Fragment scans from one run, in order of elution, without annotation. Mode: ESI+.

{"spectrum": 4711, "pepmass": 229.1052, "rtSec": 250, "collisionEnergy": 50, "mzs": [70.0650], "intensities": [999]}

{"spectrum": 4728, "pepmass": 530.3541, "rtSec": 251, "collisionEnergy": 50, "mzs": [425.6029,228.4174,216.9564,109.4913,70.0650,66.1594,59.8640], "intensities": [202,999,171,206,674,180,165]}

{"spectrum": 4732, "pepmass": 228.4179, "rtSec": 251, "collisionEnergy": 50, "mzs": [70.0650], "intensities": [999]}

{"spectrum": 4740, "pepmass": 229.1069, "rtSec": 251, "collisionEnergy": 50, "mzs": [70.0650], "intensities": [999]}

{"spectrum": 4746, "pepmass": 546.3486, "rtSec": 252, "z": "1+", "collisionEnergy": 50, "mzs": [229.1549,108.9521,74.9652,70.0650], "intensities": [362,172,167,999]}

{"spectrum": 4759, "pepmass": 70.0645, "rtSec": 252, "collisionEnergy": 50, "mzs": [70.0650,68.0493,43.0542,41.0385], "intensities": [999,8,10,7]}

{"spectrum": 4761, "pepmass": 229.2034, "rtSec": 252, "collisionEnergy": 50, "mzs": [70.0650], "intensities": [999]}

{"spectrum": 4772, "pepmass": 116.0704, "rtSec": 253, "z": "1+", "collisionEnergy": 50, "mzs": [116.0705,70.0650], "intensities": [204,999]}

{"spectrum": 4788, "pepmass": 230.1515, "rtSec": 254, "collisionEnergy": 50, "mzs": [71.0683,70.0650], "intensities": [501,999]}

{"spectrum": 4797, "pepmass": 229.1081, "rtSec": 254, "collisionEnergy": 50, "mzs": [70.0650], "intensities": [999]}

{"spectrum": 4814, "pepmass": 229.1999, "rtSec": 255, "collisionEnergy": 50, "mzs": [70.0650], "intensities": [999]}

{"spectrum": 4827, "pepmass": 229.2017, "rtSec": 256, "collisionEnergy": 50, "mzs": [70.0650], "intensities": [999]}

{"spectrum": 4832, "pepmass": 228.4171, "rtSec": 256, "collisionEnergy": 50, "mzs": [70.0650], "intensities": [999]}

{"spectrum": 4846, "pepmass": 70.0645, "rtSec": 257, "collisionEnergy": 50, "mzs": [70.0650,68.0493,43.0542,41.0384], "intensities": [999,8,7,7]}

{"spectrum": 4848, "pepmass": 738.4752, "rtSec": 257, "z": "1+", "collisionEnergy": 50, "mzs": [292.0912,213.1240,146.8346,116.0709], "intensities": [302,999,307,548]}

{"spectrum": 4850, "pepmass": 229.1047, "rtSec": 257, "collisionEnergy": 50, "mzs": [70.0650], "intensities": [999]}

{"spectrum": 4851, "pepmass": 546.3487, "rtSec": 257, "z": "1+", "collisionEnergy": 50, "mzs": [228.4241,228.3933,140.6695,90.4668,74.0714,70.6564,70.0651,62.5746], "intensities": [999,126,77,90,104,80,484,87]}

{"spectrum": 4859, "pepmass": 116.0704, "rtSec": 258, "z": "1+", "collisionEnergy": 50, "mzs": [116.0705,70.0650], "intensities": [209,999]}

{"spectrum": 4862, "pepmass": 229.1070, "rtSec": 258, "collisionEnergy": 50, "mzs": [70.0650], "intensities": [999]}

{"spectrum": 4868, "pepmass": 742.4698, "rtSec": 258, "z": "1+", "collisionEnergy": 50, "mzs": [445.9942,228.4428,228.4168], "intensities": [67,75,999]}

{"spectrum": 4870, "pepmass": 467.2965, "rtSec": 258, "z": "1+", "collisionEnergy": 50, "mzs": [388.3754,266.3727,228.4331,228.4006,130.1565,104.7461,74.0713,62.1995], "intensities": [275,323,999,862,277,262,669,308]}

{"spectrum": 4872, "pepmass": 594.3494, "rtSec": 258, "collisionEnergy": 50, "mzs": [356.1411,228.2706,182.0544,129.9542,120.0805,86.0967,70.0651], "intensities": [297,265,265,301,346,290,999]}

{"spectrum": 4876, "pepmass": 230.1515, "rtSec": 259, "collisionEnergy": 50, "mzs": [71.0683,70.0650], "intensities": [495,999]}

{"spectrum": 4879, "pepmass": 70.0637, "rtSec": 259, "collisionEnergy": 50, "mzs": [70.0650,68.0494,43.0541], "intensities": [999,7,10]}

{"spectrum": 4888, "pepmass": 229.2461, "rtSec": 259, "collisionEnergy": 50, "mzs": [70.0650], "intensities": [999]}

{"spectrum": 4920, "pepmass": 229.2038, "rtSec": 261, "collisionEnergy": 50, "mzs": [70.0650], "intensities": [999]}

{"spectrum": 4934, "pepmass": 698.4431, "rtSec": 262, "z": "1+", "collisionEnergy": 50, "mzs": [678.6608,592.7528,170.1205,155.0810,127.0867], "intensities": [440,467,398,999,869]}

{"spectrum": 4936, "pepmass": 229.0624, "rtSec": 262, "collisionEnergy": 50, "mzs": [70.0650], "intensities": [999]}

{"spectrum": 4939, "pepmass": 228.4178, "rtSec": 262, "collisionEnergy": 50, "mzs": [70.0650], "intensities": [999]}

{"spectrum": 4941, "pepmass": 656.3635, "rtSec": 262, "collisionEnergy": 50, "mzs": [228.4170,120.0810,88.3716,78.0406,70.0652], "intensities": [999,85,81,91,567]}

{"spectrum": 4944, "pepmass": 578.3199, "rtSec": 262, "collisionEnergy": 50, "mzs": [228.4866,228.4371,228.3897,228.3457,87.7802,70.0650,62.6188], "intensities": [211,865,599,224,198,999,202]}

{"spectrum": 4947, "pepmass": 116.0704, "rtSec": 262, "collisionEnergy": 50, "mzs": [116.0705,70.0650], "intensities": [201,999]}

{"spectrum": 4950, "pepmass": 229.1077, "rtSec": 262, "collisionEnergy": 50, "mzs": [70.0650], "intensities": [999]}

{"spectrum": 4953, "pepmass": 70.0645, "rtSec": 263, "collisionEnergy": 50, "mzs": [70.0650,68.0494,43.0541], "intensities": [999,10,7]}

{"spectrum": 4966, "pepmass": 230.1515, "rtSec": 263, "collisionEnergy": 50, "mzs": [71.0683,70.0650], "intensities": [516,999]}

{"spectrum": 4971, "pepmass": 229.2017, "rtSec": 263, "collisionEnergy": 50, "mzs": [70.0650], "intensities": [999]}

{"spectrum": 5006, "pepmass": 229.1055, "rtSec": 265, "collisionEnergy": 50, "mzs": [70.0650], "intensities": [999]}

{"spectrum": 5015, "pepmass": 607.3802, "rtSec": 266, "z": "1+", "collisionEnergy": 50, "mzs": [276.1704,259.1431,174.0760,159.0766,120.0814,91.0540,84.0810], "intensities": [780,999,460,417,487,504,570]}

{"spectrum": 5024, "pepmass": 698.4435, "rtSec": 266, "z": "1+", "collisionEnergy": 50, "mzs": [544.3206,304.8452,155.0809,127.0867], "intensities": [320,306,748,999]}

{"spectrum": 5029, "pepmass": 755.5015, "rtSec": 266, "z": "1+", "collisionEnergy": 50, "mzs": [587.1455,228.4288,228.3981,129.9665,115.6735,95.6888,93.8344,83.6024], "intensities": [164,999,303,150,149,169,151,157]}

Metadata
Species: Escherichia coli
Mass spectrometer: Thermo Orbitrap Exploris 240
Sample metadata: strain: clinical isolate; time: 4 h; material: culture supernatant; treatment: untreated growth control
Title: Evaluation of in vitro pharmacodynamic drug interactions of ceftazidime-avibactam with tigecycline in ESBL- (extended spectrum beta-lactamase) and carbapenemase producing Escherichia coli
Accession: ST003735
